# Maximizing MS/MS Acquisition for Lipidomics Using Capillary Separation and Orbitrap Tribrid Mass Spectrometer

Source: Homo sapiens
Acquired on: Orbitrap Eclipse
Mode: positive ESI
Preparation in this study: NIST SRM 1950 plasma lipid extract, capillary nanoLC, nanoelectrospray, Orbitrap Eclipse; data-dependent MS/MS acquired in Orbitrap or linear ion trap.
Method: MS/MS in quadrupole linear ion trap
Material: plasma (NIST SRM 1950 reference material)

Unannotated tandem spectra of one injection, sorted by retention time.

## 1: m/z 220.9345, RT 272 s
72.9621/898;91.0250/1000;95.0510/79

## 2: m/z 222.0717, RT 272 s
73.0871/335;74.0650/159;90.9901/328;92.0380/206;204.0090/1000

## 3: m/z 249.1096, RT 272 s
56.9770/380;59.0041/284;69.0220/143;107.0031/117;109.1090/147;115.0341/115;118.0800/482;121.0620/205;133.0510/115;135.0880/104;137.0491/240;146.9721/131;161.0090/780;174.8931/160;193.0871/816;221.1661/112;231.1080/290;249.1070/1000

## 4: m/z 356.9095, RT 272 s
72.9940/370;75.0450/108;90.9591/1000;92.9920/95;95.0210/57;99.0230/126;101.9630/77;214.9781/61;216.1071/150;220.9020/896;227.0550/65;234.1330/161;249.9941/83;271.2370/61;282.9540/84;285.0491/108;287.0020/617;306.7851/134

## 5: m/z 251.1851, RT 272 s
56.9180/645;59.0190/923;59.9950/567;98.9431/370;101.0091/388;121.0851/574;140.0521/196;148.9411/235;149.9780/376;151.9031/180;193.0780/195;195.0100/236;196.0260/1000;201.0141/393;224.2650/367;228.9370/394;233.9780/212;235.1520/988

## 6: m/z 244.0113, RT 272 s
54.9790/79;57.0191/53;84.0671/138;84.9090/112;99.0160/138;99.9901/52;102.0710/47;126.0791/45;140.1420/46;144.9960/196;159.0391/56;161.0210/79;162.9990/140;174.1410/47;204.0900/1000;217.0140/50;222.1171/894;227.0041/101

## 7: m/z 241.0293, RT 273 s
80.9030/69;83.9860/67;85.0020/61;86.0740/671;99.0550/92;109.0121/66;114.1240/317;123.1630/67;126.0291/619;130.1470/66;157.9260/1000;159.9530/296;175.9830/419;184.1501/69;213.8810/290;216.0570/694;224.0110/60;233.9480/88

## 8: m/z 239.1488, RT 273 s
44.9060/224;56.9751/316;58.9931/881;82.9990/244;91.0870/495;94.9861/447;105.0480/199;107.1330/217;109.1440/335;119.1561/204;123.0401/345;137.0420/267;161.0270/208;177.1570/243;179.0170/306;219.0060/241;219.9490/374;236.9571/1000

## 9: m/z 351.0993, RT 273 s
57.0780/825;71.0270/239;80.8990/1000;84.9691/272;91.0080/808;95.0930/230;96.9410/254;99.0290/887;100.0461/419;102.0440/303;122.9990/473;202.0100/280;228.1801/193;230.1001/363;241.1140/244;245.0481/182;293.0510/222;335.1310/382

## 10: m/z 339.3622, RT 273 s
56.9280/653;58.9850/230;69.0610/540;71.0320/741;83.0030/661;85.1140/456;97.0681/1000;111.0340/269;114.1541/151;125.0900/139;133.1560/241;135.1201/320;139.0560/161;140.9710/198;161.1820/176;229.0251/161;257.1180/172;321.2301/437

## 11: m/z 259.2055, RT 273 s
44.9620/272;54.9960/271;56.9560/531;57.9570/361;68.9931/258;83.0670/280;94.9980/384;99.1100/270;101.0970/520;111.0631/275;128.9700/650;135.0030/385;142.0411/337;158.9010/1000;175.0140/369;213.0890/576;214.9620/867;241.1760/345

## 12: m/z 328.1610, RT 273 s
98.9950/1000;125.0641/48;174.9220/102;177.0180/51;221.0010/51;222.0291/138;225.9500/48;238.9501/75;240.0621/130

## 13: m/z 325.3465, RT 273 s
56.9780/1000;58.8970/266;69.0530/327;71.0500/565;81.0531/271;82.9400/545;85.9771/337;88.1150/219;97.1210/403;108.8851/279;110.9840/282;135.1790/232;163.0570/270;209.2560/292;233.0300/347;260.9540/213;279.2830/327;307.2080/316

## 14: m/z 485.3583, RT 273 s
102.1271/251;102.9420/79;108.9051/80;161.9310/120;162.9751/85;184.0890/1000;185.1450/700;185.8851/261;244.8371/77;255.8880/95;287.2030/112;298.3100/109;359.8090/112;386.1421/101;387.0500/289;399.1541/104;427.1050/128;445.0251/116

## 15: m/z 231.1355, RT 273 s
45.0170/278;56.9420/383;81.0570/335;84.9550/416;104.9610/458;109.1180/331;119.0530/310;121.0150/370;131.0340/465;143.0780/312;161.1150/353;174.9861/1000;184.7960/286;192.9811/602;201.0711/318;202.1231/446;203.0990/737;213.1570/740

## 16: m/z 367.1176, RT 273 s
84.9250/133;225.9771/495;243.9440/1000;261.9790/50

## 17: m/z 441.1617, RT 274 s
99.0051/1000;140.0650/75;184.1200/77;315.3451/67;341.3510/85;352.0830/330

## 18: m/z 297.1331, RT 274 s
54.9621/202;56.9440/150;69.0641/58;71.0061/57;72.9901/227;73.9210/49;74.9530/81;81.0341/83;90.9911/286;93.0291/52;94.9960/42;97.0700/56;225.0040/353;225.9680/169;227.0150/1000;229.0130/184;280.9800/75;282.9680/160

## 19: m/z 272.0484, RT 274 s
56.9800/376;57.9000/566;69.0050/180;73.0440/95;81.0260/157;85.0610/256;100.9271/107;102.1010/258;107.0051/92;115.0030/120;121.0310/117;123.0361/221;149.9260/140;159.0741/95;164.0591/1000;202.1150/104;215.8900/114;254.2400/106

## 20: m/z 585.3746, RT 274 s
84.0730/67;102.0700/414;123.0340/271;165.9720/56;184.1290/464;202.0770/541;255.0420/55;284.2110/1000;302.2150/118;385.2740/309;402.1810/117;402.6510/77;445.1331/69;445.4900/111;467.3551/93;485.2860/179;512.4180/58;535.2980/63

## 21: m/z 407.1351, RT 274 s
84.0770/176;85.0690/195;102.0090/1000;122.9980/473;123.8800/417;184.0480/267;202.0610/176;203.1910/354;205.9890/200;225.2140/258;228.2281/495;240.1031/214;284.2200/552;293.1301/327;334.7901/541;356.9241/404;371.2800/229;377.1020/220

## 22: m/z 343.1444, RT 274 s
56.9411/75;72.9720/201;75.0930/67;85.1020/68;90.9680/247;92.9841/74;99.0640/128;102.0221/169;105.0770/366;123.0830/189;143.1080/110;145.1260/99;162.9921/443;201.9541/717;216.1530/141;220.0461/1000;274.9991/62;327.0290/151

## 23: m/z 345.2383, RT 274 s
102.0790/156;204.0201/340;222.0300/1000

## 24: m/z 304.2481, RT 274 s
54.9000/58;68.9950/460;99.0921/126;111.1320/1000;113.0930/144;117.0720/41;141.9291/46;142.9440/63;199.1091/43;203.1471/47;215.1020/130;286.9620/84

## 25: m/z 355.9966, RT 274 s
56.9920/113;72.9861/632;74.0030/239;85.0290/63;91.0100/616;92.0261/125;161.0590/56;176.9490/90;184.0791/52;201.9771/43;214.9430/266;233.0420/219;269.8040/76;270.2411/90;285.0410/331;285.9590/1000

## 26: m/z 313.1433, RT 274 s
55.0231/502;56.9790/246;81.0140/410;91.0520/519;91.9880/268;102.0841/1000;121.1270/256;123.1451/410;139.0880/442;145.0170/158;149.0030/412;185.0940/160;202.1130/293;203.0130/269;225.0571/187;226.0621/486;227.0810/200;246.0470/246

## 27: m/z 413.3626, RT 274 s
56.9440/392;71.0350/242;100.9940/294;110.9990/366;123.0280/288;129.1121/223;161.8781/97;170.9790/253;190.1300/99;202.1480/141;207.1690/181;212.7640/114;213.2061/110;271.8891/104;301.1710/1000;313.2260/201;363.7480/175;369.3080/160

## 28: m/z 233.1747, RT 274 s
54.9140/418;56.8901/952;68.8840/372;81.0800/393;84.8950/1000;95.1280/344;97.0601/398;101.0471/277;131.0050/404;132.8290/288;144.9570/438;162.9521/422;164.9070/374;176.9221/898;194.9181/401;205.0101/536;207.0800/273;215.0770/921

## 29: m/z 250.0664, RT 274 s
43.9070/289;56.9600/283;58.0081/417;59.0430/556;81.1070/837;83.9831/850;99.0460/888;101.1260/617;101.9960/375;114.9921/313;123.0261/471;145.0870/635;159.1840/294;194.0961/455;202.1561/482;204.1090/1000;227.0060/584;231.9451/996

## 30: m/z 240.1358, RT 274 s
56.9660/175;60.0000/188;73.0600/240;86.1061/425;90.9910/385;91.9900/84;98.9820/237;117.0330/224;124.9820/580;135.0030/122;154.0510/87;155.8750/135;158.0750/181;174.0030/86;181.1330/89;184.1150/278;213.9941/158;221.9780/1000
